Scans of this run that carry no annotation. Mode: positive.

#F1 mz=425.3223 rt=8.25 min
BEGIN PEAKS
m/z 173.0924 (62)
m/z 199.1176 (68)
m/z 213.1640 (63)
m/z 231.0890 (45)
m/z 251.1741 (89)
m/z 266.1251 (91)
m/z 310.1346 (69)
m/z 313.2101 (57)
m/z 324.3289 (100)
m/z 337.1904 (60)
m/z 353.2748 (83)
m/z 394.3080 (41)
m/z 404.3229 (60)
m/z 407.3309 (30)
END PEAKS

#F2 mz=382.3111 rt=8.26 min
BEGIN PEAKS
m/z 175.1487 (9)
m/z 185.1341 (19)
m/z 206.9429 (6)
m/z 223.1602 (8)
m/z 237.1586 (12)
m/z 258.1902 (14)
m/z 259.2423 (6)
m/z 264.0882 (12)
m/z 282.1478 (8)
m/z 300.2298 (48)
m/z 301.2313 (8)
m/z 307.1183 (5)
m/z 366.2302 (12)
m/z 380.3380 (9)
m/z 382.3124 (100)
END PEAKS

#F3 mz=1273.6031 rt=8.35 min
BEGIN PEAKS
m/z 581.2422 (15)
m/z 582.2440 (5)
m/z 615.2603 (3)
m/z 637.3038 (100)
m/z 638.3068 (37)
m/z 639.2976 (10)
m/z 640.2838 (3)
m/z 659.2829 (4)
END PEAKS

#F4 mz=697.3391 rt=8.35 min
BEGIN PEAKS
m/z 252.1215 (2)
m/z 337.0193 (7)
m/z 393.0891 (7)
m/z 469.1239 (4)
m/z 479.2401 (2)
m/z 523.2716 (2)
m/z 525.1777 (25)
m/z 526.1721 (4)
m/z 527.1777 (2)
m/z 581.2430 (100)
m/z 582.2471 (23)
m/z 583.2478 (5)
m/z 637.3026 (39)
m/z 637.4079 (3)
m/z 638.3046 (17)
m/z 659.2881 (59)
m/z 660.2834 (7)
m/z 695.4759 (3)
END PEAKS

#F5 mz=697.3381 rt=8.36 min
BEGIN PEAKS
m/z 226.0702 (4)
m/z 261.2198 (3)
m/z 294.2101 (4)
m/z 317.2242 (4)
m/z 341.0235 (3)
m/z 345.4270 (5)
m/z 469.1163 (6)
m/z 525.1780 (20)
m/z 581.2405 (100)
m/z 582.2522 (28)
m/z 583.2463 (13)
m/z 584.2774 (4)
m/z 636.4796 (4)
m/z 637.3036 (39)
m/z 638.3148 (17)
m/z 639.3080 (7)
m/z 659.2869 (50)
m/z 660.2891 (11)
END PEAKS

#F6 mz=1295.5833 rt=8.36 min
BEGIN PEAKS
m/z 197.1168 (5)
m/z 269.0898 (6)
m/z 337.0970 (4)
m/z 595.4122 (4)
m/z 637.3127 (27)
m/z 638.3135 (10)
m/z 640.3157 (5)
m/z 658.3853 (4)
m/z 659.2866 (100)
m/z 660.2959 (23)
m/z 661.2870 (17)
m/z 677.2875 (5)
m/z 679.3177 (6)
m/z 756.4763 (4)
m/z 838.4951 (4)
m/z 1099.2622 (4)
m/z 1147.6918 (4)
m/z 1295.5709 (10)
END PEAKS

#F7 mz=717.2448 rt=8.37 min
BEGIN PEAKS
m/z 193.0849 (10)
m/z 219.0741 (10)
m/z 275.1361 (11)
m/z 279.1004 (9)
m/z 283.2702 (11)
m/z 293.2028 (9)
m/z 339.1083 (11)
m/z 351.1974 (9)
m/z 386.1169 (10)
m/z 393.2744 (12)
m/z 431.1737 (9)
m/z 556.4678 (12)
m/z 575.3718 (12)
m/z 659.2864 (100)
m/z 659.8926 (9)
m/z 660.2874 (46)
m/z 661.3087 (17)
m/z 703.4492 (10)
END PEAKS

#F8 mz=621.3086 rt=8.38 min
BEGIN PEAKS
m/z 227.0421 (5)
m/z 232.1369 (5)
m/z 247.0666 (5)
m/z 287.1339 (4)
m/z 433.1523 (16)
m/z 531.2450 (10)
m/z 533.2604 (6)
m/z 540.0207 (6)
m/z 545.2625 (5)
m/z 549.2393 (6)
m/z 561.2480 (20)
m/z 564.2202 (5)
m/z 565.2438 (11)
m/z 566.2663 (9)
m/z 593.2691 (14)
m/z 594.2769 (7)
m/z 605.2267 (5)
m/z 621.3088 (100)
END PEAKS

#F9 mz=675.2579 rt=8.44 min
BEGIN PEAKS
m/z 179.0337 (60)
m/z 207.0625 (20)
m/z 223.0593 (48)
m/z 235.0586 (22)
m/z 243.0656 (19)
m/z 257.0815 (59)
m/z 269.0770 (43)
m/z 271.0916 (20)
m/z 272.1037 (22)
m/z 283.0974 (100)
m/z 285.1056 (21)
m/z 289.1023 (27)
m/z 297.1145 (25)
m/z 311.1305 (18)
m/z 339.1217 (27)
m/z 347.1299 (30)
m/z 401.1773 (24)
m/z 415.0771 (21)
END PEAKS

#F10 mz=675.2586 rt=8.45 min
BEGIN PEAKS
m/z 179.0364 (31)
m/z 205.0459 (19)
m/z 235.0575 (45)
m/z 243.0637 (31)
m/z 257.0778 (54)
m/z 269.0836 (70)
m/z 281.0771 (31)
m/z 283.0986 (100)
m/z 284.1013 (29)
m/z 297.1107 (30)
m/z 301.2129 (18)
m/z 306.1727 (26)
m/z 321.1053 (28)
m/z 335.1206 (34)
m/z 339.1183 (36)
m/z 347.1271 (41)
m/z 379.1505 (25)
m/z 561.2382 (24)
END PEAKS

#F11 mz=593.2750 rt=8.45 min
BEGIN PEAKS
m/z 241.2042 (2)
m/z 262.1453 (2)
m/z 280.1600 (2)
m/z 313.0824 (2)
m/z 325.1892 (2)
m/z 354.2510 (2)
m/z 460.2128 (2)
m/z 462.2307 (2)
m/z 473.2309 (2)
m/z 515.2484 (2)
m/z 533.2524 (30)
m/z 534.2575 (18)
m/z 535.2692 (4)
m/z 561.2557 (3)
m/z 590.3762 (2)
m/z 591.2431 (3)
m/z 591.3452 (3)
m/z 593.2759 (100)
END PEAKS

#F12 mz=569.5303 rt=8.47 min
BEGIN PEAKS
m/z 185.1221 (15)
m/z 233.1902 (14)
m/z 278.1324 (14)
m/z 281.1379 (15)
m/z 297.2755 (16)
m/z 313.2001 (12)
m/z 317.1990 (17)
m/z 317.2542 (19)
m/z 324.0509 (11)
m/z 331.2263 (38)
m/z 332.2208 (13)
m/z 333.2424 (20)
m/z 440.3534 (13)
m/z 475.1104 (15)
m/z 488.3577 (12)
m/z 551.5438 (11)
m/z 566.2173 (12)
m/z 569.5283 (100)
END PEAKS

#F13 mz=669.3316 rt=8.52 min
BEGIN PEAKS
m/z 181.0255 (37)
m/z 182.9967 (9)
m/z 205.1180 (9)
m/z 253.1147 (9)
m/z 259.1633 (9)
m/z 301.1589 (20)
m/z 313.1258 (13)
m/z 314.1268 (12)
m/z 339.3105 (13)
m/z 369.0289 (9)
m/z 369.1815 (72)
m/z 404.3661 (11)
m/z 557.2053 (37)
m/z 558.2166 (13)
m/z 613.2727 (100)
m/z 614.2677 (59)
m/z 615.2878 (9)
m/z 669.3395 (65)
END PEAKS

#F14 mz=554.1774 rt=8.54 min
BEGIN PEAKS
m/z 174.8861 (16)
m/z 176.0148 (17)
m/z 225.0433 (99)
m/z 226.0376 (26)
m/z 227.0261 (28)
m/z 267.0027 (38)
m/z 268.0056 (17)
m/z 285.0108 (47)
m/z 288.1203 (16)
m/z 299.0599 (82)
m/z 301.0728 (20)
m/z 303.0168 (25)
m/z 342.9922 (17)
m/z 355.0725 (100)
m/z 356.0727 (41)
m/z 357.0704 (18)
m/z 378.2183 (17)
m/z 400.9745 (16)
END PEAKS

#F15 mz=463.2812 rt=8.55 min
BEGIN PEAKS
m/z 187.1118 (9)
m/z 197.1351 (7)
m/z 278.1851 (7)
m/z 285.1838 (8)
m/z 288.8767 (7)
m/z 298.2601 (8)
m/z 307.2653 (8)
m/z 355.2248 (91)
m/z 356.2230 (6)
m/z 361.3102 (7)
m/z 373.2337 (14)
m/z 381.3484 (6)
m/z 403.3037 (10)
m/z 428.3672 (9)
m/z 443.3143 (8)
m/z 460.2956 (7)
m/z 461.3754 (6)
m/z 463.2783 (100)
END PEAKS

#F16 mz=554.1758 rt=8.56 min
BEGIN PEAKS
m/z 224.0691 (29)
m/z 225.0439 (77)
m/z 227.0312 (21)
m/z 227.0494 (21)
m/z 262.2106 (20)
m/z 266.9955 (21)
m/z 268.0898 (19)
m/z 281.0494 (31)
m/z 285.0117 (92)
m/z 299.0584 (43)
m/z 303.0141 (31)
m/z 322.2265 (21)
m/z 351.2821 (22)
m/z 355.0667 (100)
m/z 356.0641 (29)
m/z 357.0700 (24)
m/z 358.0688 (22)
m/z 419.3330 (23)
END PEAKS

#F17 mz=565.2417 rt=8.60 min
BEGIN PEAKS
m/z 178.0164 (13)
m/z 179.1524 (14)
m/z 182.1076 (13)
m/z 187.1494 (12)
m/z 202.1286 (15)
m/z 217.2294 (20)
m/z 284.3105 (12)
m/z 361.1494 (15)
m/z 419.2361 (16)
m/z 445.3239 (14)
m/z 453.2998 (14)
m/z 479.2642 (13)
m/z 488.2094 (13)
m/z 503.2445 (27)
m/z 531.2922 (13)
m/z 544.3342 (13)
m/z 552.4317 (19)
m/z 565.2423 (100)
END PEAKS

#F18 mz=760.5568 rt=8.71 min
BEGIN PEAKS
m/z 205.1969 (26)
m/z 257.2232 (33)
m/z 261.2187 (26)
m/z 272.2594 (88)
m/z 273.2206 (100)
m/z 274.2552 (60)
m/z 275.2338 (27)
m/z 278.2485 (35)
m/z 282.2397 (31)
m/z 290.2449 (65)
m/z 291.2294 (29)
m/z 292.2586 (43)
m/z 293.2409 (28)
m/z 308.2571 (79)
m/z 436.3389 (48)
m/z 529.4842 (43)
m/z 532.4661 (24)
m/z 546.4807 (36)
END PEAKS

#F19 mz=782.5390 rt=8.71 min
BEGIN PEAKS
m/z 184.0752 (20)
m/z 201.0370 (64)
m/z 203.0500 (26)
m/z 313.1160 (41)
m/z 320.2495 (45)
m/z 330.1489 (19)
m/z 343.0423 (21)
m/z 390.2953 (29)
m/z 404.3132 (32)
m/z 405.3119 (33)
m/z 417.1042 (18)
m/z 554.3315 (28)
m/z 555.3478 (20)
m/z 582.3645 (93)
m/z 612.3810 (36)
m/z 613.3810 (28)
m/z 764.5223 (35)
m/z 782.5462 (100)
END PEAKS

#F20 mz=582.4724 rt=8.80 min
BEGIN PEAKS
m/z 217.9650 (10)
m/z 225.0204 (11)
m/z 233.2247 (9)
m/z 286.1223 (10)
m/z 311.1807 (9)
m/z 311.2893 (21)
m/z 312.2886 (9)
m/z 312.3110 (10)
m/z 353.2083 (8)
m/z 368.3485 (100)
m/z 369.3596 (21)
m/z 370.3606 (15)
m/z 371.1855 (8)
m/z 375.2141 (9)
m/z 457.3556 (9)
m/z 457.4726 (10)
m/z 524.3846 (10)
m/z 582.4766 (17)
END PEAKS

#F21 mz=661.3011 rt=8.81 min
BEGIN PEAKS
m/z 337.1461 (9)
m/z 459.2176 (20)
m/z 460.2356 (11)
m/z 461.2291 (8)
m/z 473.2337 (29)
m/z 474.2367 (18)
m/z 475.2517 (7)
m/z 487.2478 (18)
m/z 488.2567 (8)
m/z 515.2404 (47)
m/z 516.2491 (23)
m/z 547.2734 (17)
m/z 548.2792 (8)
m/z 575.2645 (100)
m/z 576.2666 (24)
m/z 577.2689 (8)
m/z 601.2783 (18)
m/z 661.3004 (33)
END PEAKS

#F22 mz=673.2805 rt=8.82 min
BEGIN PEAKS
m/z 204.0926 (9)
m/z 207.0993 (6)
m/z 224.0897 (6)
m/z 229.0024 (6)
m/z 233.0806 (100)
m/z 233.1227 (9)
m/z 234.0919 (12)
m/z 260.0957 (8)
m/z 260.8153 (7)
m/z 281.1916 (9)
m/z 319.2199 (9)
m/z 393.1356 (9)
m/z 451.3711 (7)
m/z 572.4612 (9)
m/z 573.4575 (6)
m/z 615.3442 (7)
m/z 670.4618 (31)
m/z 670.9542 (16)
END PEAKS

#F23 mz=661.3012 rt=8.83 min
BEGIN PEAKS
m/z 459.2178 (29)
m/z 473.2346 (39)
m/z 474.2347 (6)
m/z 487.2449 (21)
m/z 515.2430 (41)
m/z 515.2903 (5)
m/z 516.2448 (16)
m/z 517.2437 (7)
m/z 519.2361 (9)
m/z 520.2521 (5)
m/z 543.2423 (7)
m/z 547.2681 (13)
m/z 548.2739 (8)
m/z 575.2641 (100)
m/z 576.2666 (35)
m/z 601.2830 (16)
m/z 602.2858 (7)
m/z 661.3031 (37)
END PEAKS

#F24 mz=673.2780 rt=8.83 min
BEGIN PEAKS
m/z 233.0789 (100)
m/z 242.1267 (10)
m/z 307.1175 (13)
m/z 337.1379 (13)
m/z 347.1377 (13)
m/z 365.1932 (11)
m/z 396.3356 (10)
m/z 397.2220 (11)
m/z 401.2509 (12)
m/z 403.1903 (20)
m/z 459.2690 (12)
m/z 528.4637 (11)
m/z 575.5009 (12)
m/z 615.4401 (12)
m/z 670.4554 (62)
m/z 670.7567 (11)
m/z 670.9705 (45)
m/z 671.4549 (43)
END PEAKS

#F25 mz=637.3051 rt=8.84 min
BEGIN PEAKS
m/z 190.1662 (9)
m/z 223.0960 (7)
m/z 251.0484 (7)
m/z 307.1026 (6)
m/z 315.0873 (9)
m/z 337.0276 (8)
m/z 361.0643 (7)
m/z 393.0825 (33)
m/z 394.0868 (8)
m/z 450.0143 (6)
m/z 469.2607 (10)
m/z 506.3593 (7)
m/z 530.4335 (6)
m/z 585.0213 (6)
m/z 634.3625 (8)
m/z 635.2798 (10)
m/z 635.4572 (9)
m/z 637.3027 (100)
END PEAKS

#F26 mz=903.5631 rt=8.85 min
BEGIN PEAKS
m/z 215.0704 (17)
m/z 225.1686 (17)
m/z 293.2050 (17)
m/z 299.0682 (17)
m/z 299.1931 (18)
m/z 309.2255 (16)
m/z 418.0474 (16)
m/z 427.1404 (22)
m/z 461.0107 (18)
m/z 478.2215 (16)
m/z 575.2624 (22)
m/z 603.5240 (20)
m/z 606.2864 (32)
m/z 643.4740 (16)
m/z 887.5518 (17)
m/z 901.5476 (34)
m/z 901.6395 (19)
m/z 903.5567 (100)
END PEAKS

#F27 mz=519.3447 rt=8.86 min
BEGIN PEAKS
m/z 179.0618 (3)
m/z 271.1285 (2)
m/z 346.1551 (2)
m/z 359.2373 (3)
m/z 401.2403 (3)
m/z 436.1796 (2)
m/z 455.3620 (2)
m/z 459.3234 (87)
m/z 459.8972 (3)
m/z 460.1221 (2)
m/z 460.3278 (20)
m/z 461.3419 (10)
m/z 477.3326 (3)
m/z 479.2776 (3)
m/z 509.3542 (2)
m/z 517.4269 (2)
m/z 519.3434 (100)
END PEAKS

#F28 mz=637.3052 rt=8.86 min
BEGIN PEAKS
m/z 220.1223 (13)
m/z 230.1475 (11)
m/z 259.1656 (13)
m/z 277.1885 (16)
m/z 300.2223 (10)
m/z 324.1807 (13)
m/z 340.9558 (18)
m/z 356.3148 (13)
m/z 393.0795 (22)
m/z 410.2554 (11)
m/z 449.1489 (27)
m/z 501.2345 (11)
m/z 502.9960 (13)
m/z 518.3378 (11)
m/z 519.3771 (11)
m/z 579.3323 (13)
m/z 635.3983 (12)
m/z 637.3054 (100)
END PEAKS

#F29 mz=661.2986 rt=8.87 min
BEGIN PEAKS
m/z 219.0642 (34)
m/z 220.0699 (17)
m/z 273.1547 (6)
m/z 323.1282 (100)
m/z 324.1295 (44)
m/z 337.1357 (9)
m/z 389.2454 (6)
m/z 459.2124 (17)
m/z 473.2449 (7)
m/z 515.2463 (10)
m/z 516.2465 (15)
m/z 516.2935 (6)
m/z 575.2665 (28)
m/z 576.2662 (8)
m/z 601.2851 (10)
m/z 622.4341 (7)
m/z 659.2931 (17)
m/z 661.3030 (12)
END PEAKS

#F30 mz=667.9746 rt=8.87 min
BEGIN PEAKS
m/z 175.1415 (17)
m/z 181.9414 (16)
m/z 186.1248 (15)
m/z 197.1201 (16)
m/z 202.0751 (16)
m/z 327.2900 (16)
m/z 331.1956 (24)
m/z 389.2438 (38)
m/z 391.2357 (17)
m/z 505.3410 (18)
m/z 519.3449 (15)
m/z 563.3741 (32)
m/z 646.4633 (17)
m/z 650.4576 (14)
m/z 652.4572 (18)
m/z 665.3019 (100)
m/z 665.4254 (25)
m/z 666.2969 (45)
END PEAKS

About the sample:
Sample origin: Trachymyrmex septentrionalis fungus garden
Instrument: maXis
Material: fungus garden
Method: C18 reversed phase, ESI, maXis Q-TOF
Extract: dichloromethane/methanol
Title: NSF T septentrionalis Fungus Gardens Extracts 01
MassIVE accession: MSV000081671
